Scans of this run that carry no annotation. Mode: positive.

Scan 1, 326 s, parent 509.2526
BEGIN PEAKS
180.1214 (54)
193.0096 (69)
365.1428 (91)
421.2214 (51)
432.1934 (49)
439.1461 (100)
442.1089 (51)
467.1464 (61)
469.2478 (51)
495.2930 (60)
END PEAKS

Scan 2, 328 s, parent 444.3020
BEGIN PEAKS
121.0628 (18)
165.0886 (21)
315.1795 (76)
316.1806 (18)
365.1447 (28)
383.1605 (45)
401.1673 (26)
419.1736 (40)
427.3045 (100)
428.3057 (35)
END PEAKS

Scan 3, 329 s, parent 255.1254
BEGIN PEAKS
119.0016 (9)
145.0148 (14)
165.0726 (9)
189.0436 (27)
207.0514 (17)
221.0849 (9)
221.1204 (14)
233.0712 (9)
233.1284 (100)
242.1355 (24)
END PEAKS

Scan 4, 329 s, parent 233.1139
BEGIN PEAKS
128.0488 (13)
143.8870 (12)
145.0176 (23)
155.0603 (12)
163.0311 (15)
189.0408 (20)
207.0542 (26)
217.0525 (14)
220.1210 (100)
224.1165 (15)
END PEAKS

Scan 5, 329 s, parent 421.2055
BEGIN PEAKS
174.1221 (46)
233.1318 (100)
281.1490 (93)
288.7614 (55)
338.2633 (49)
356.0154 (60)
385.1490 (47)
401.1606 (74)
408.3118 (51)
419.1777 (76)
END PEAKS

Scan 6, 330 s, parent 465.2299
BEGIN PEAKS
245.1238 (77)
383.1529 (93)
384.1623 (69)
401.1595 (100)
406.1704 (85)
419.1714 (85)
424.1816 (79)
440.1775 (56)
441.1575 (55)
442.1897 (63)
END PEAKS

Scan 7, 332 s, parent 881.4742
BEGIN PEAKS
157.0197 (55)
267.0848 (48)
371.1590 (100)
405.2663 (47)
475.2593 (53)
592.7814 (60)
675.4258 (48)
723.3297 (59)
878.3226 (92)
879.5053 (60)
END PEAKS

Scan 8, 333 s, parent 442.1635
BEGIN PEAKS
121.0629 (15)
165.0922 (19)
221.1388 (11)
315.1816 (76)
316.1828 (30)
371.1628 (29)
372.1673 (16)
383.1571 (11)
427.3041 (100)
428.3043 (27)
END PEAKS

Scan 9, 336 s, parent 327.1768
BEGIN PEAKS
151.0183 (40)
159.0128 (57)
185.0297 (81)
199.0426 (100)
241.0810 (33)
257.1200 (51)
271.1341 (43)
285.2736 (63)
299.1641 (33)
304.1810 (34)
END PEAKS

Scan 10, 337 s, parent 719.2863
BEGIN PEAKS
131.0847 (8)
371.1623 (100)
372.1640 (17)
373.1590 (13)
380.2646 (9)
591.3495 (8)
621.3923 (8)
646.2471 (8)
680.2559 (10)
715.4347 (11)
END PEAKS

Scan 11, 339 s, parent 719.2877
BEGIN PEAKS
361.2400 (10)
371.1623 (100)
372.1602 (8)
396.1597 (10)
509.8824 (9)
542.1579 (8)
660.2801 (9)
681.3508 (8)
689.5885 (8)
717.3280 (9)
END PEAKS

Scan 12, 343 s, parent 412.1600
BEGIN PEAKS
135.1232 (8)
144.1071 (6)
233.1351 (7)
241.1180 (6)
254.9863 (11)
339.2056 (6)
371.1625 (100)
372.1671 (25)
388.6811 (6)
389.1687 (8)
END PEAKS

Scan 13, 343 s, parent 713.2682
BEGIN PEAKS
226.9504 (17)
317.1694 (13)
349.1791 (20)
371.1657 (100)
372.1609 (18)
373.1707 (20)
385.1788 (13)
386.1810 (28)
710.4099 (19)
711.3604 (22)
END PEAKS

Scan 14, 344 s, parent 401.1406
BEGIN PEAKS
149.0608 (53)
183.1225 (67)
271.1534 (100)
293.1524 (49)
301.0788 (49)
342.0226 (48)
353.7856 (49)
365.1444 (54)
366.2081 (61)
401.1463 (55)
END PEAKS

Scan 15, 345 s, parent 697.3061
BEGIN PEAKS
123.0498 (3)
189.1170 (3)
349.8620 (3)
371.1613 (100)
372.1640 (28)
373.1660 (10)
374.1596 (3)
391.1682 (5)
534.9248 (3)
694.4668 (4)
END PEAKS

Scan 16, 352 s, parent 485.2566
BEGIN PEAKS
365.1443 (39)
371.1619 (54)
383.1546 (80)
401.1664 (75)
406.1760 (39)
419.1727 (67)
424.1833 (100)
442.1906 (72)
462.1778 (24)
483.3176 (22)
END PEAKS

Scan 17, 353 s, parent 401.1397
BEGIN PEAKS
148.0853 (87)
227.1308 (80)
245.1640 (82)
280.1790 (85)
293.2496 (82)
344.7916 (100)
351.0352 (82)
364.2743 (80)
365.1357 (82)
399.1961 (82)
END PEAKS

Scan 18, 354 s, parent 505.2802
BEGIN PEAKS
154.0240 (65)
254.9988 (68)
299.0103 (68)
324.2365 (68)
331.1896 (84)
372.1731 (69)
379.1469 (100)
419.0266 (72)
435.1481 (73)
440.1539 (92)
END PEAKS

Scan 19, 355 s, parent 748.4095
BEGIN PEAKS
174.0359 (76)
175.1140 (75)
177.1079 (71)
230.0187 (70)
237.1235 (76)
292.2355 (70)
405.2663 (76)
419.1857 (76)
458.2382 (100)
501.8655 (79)
END PEAKS

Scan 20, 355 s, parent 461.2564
BEGIN PEAKS
135.0560 (67)
177.1106 (67)
188.1277 (76)
195.9459 (71)
365.1488 (97)
379.1975 (66)
383.1500 (76)
390.9127 (82)
424.1839 (76)
459.3341 (100)
END PEAKS

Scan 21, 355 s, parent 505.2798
BEGIN PEAKS
124.0786 (44)
131.0732 (40)
177.0258 (51)
283.2258 (40)
365.1459 (47)
371.1631 (100)
379.1612 (50)
424.2070 (42)
439.1537 (71)
440.1497 (42)
END PEAKS

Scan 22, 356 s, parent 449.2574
BEGIN PEAKS
337.1590 (15)
365.1451 (38)
366.1477 (24)
374.1504 (14)
383.1544 (37)
385.1867 (13)
401.1675 (100)
402.1645 (10)
404.1652 (11)
419.1784 (40)
END PEAKS

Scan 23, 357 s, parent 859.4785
BEGIN PEAKS
107.9681 (43)
159.0010 (47)
226.9494 (43)
347.1838 (42)
371.1592 (100)
496.8760 (43)
516.3164 (47)
536.3074 (44)
720.2329 (44)
855.6057 (41)
END PEAKS

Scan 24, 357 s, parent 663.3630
BEGIN PEAKS
62.0023 (26)
314.1853 (25)
344.8627 (27)
362.2039 (100)
363.2050 (62)
371.1553 (24)
513.1097 (35)
582.1364 (24)
619.1613 (26)
642.3720 (27)
END PEAKS

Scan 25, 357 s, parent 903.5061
BEGIN PEAKS
250.2167 (62)
366.8484 (58)
371.1648 (100)
437.0978 (74)
453.1574 (61)
475.1295 (68)
509.3209 (67)
772.5676 (58)
775.6130 (61)
832.4986 (58)
END PEAKS

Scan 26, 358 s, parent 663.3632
BEGIN PEAKS
190.1780 (37)
336.1047 (35)
362.2015 (100)
369.3265 (29)
391.3185 (30)
413.2826 (32)
486.2821 (31)
530.3145 (29)
604.6245 (34)
631.3434 (34)
END PEAKS

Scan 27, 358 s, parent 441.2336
BEGIN PEAKS
155.1030 (47)
175.0983 (51)
206.1575 (47)
259.1056 (53)
371.1639 (100)
372.1655 (49)
383.2818 (58)
417.2285 (57)
438.2493 (49)
438.7602 (47)
END PEAKS

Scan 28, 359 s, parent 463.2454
BEGIN PEAKS
165.0920 (44)
205.1041 (43)
243.1450 (52)
365.1451 (55)
383.1476 (51)
401.1694 (75)
419.1733 (46)
452.2888 (43)
460.7701 (99)
461.2827 (100)
END PEAKS

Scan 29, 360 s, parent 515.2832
BEGIN PEAKS
210.1193 (62)
339.6783 (65)
448.2096 (66)
449.1960 (69)
473.6898 (66)
477.2047 (87)
482.2829 (64)
482.7900 (66)
485.2961 (76)
513.3120 (100)
END PEAKS

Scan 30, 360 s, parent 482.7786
BEGIN PEAKS
188.1003 (43)
199.1260 (50)
232.1270 (80)
270.1441 (43)
276.1610 (42)
367.1491 (41)
371.1689 (100)
434.9489 (50)
474.2983 (61)
480.5145 (46)
END PEAKS

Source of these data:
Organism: Cyanobacteria
Acquired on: maXis
Preparation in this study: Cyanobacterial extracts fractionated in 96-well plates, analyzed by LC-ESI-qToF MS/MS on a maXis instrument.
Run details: method: LC-ESI-qToF MS/MS, maXis
Project: Cyanobacteria
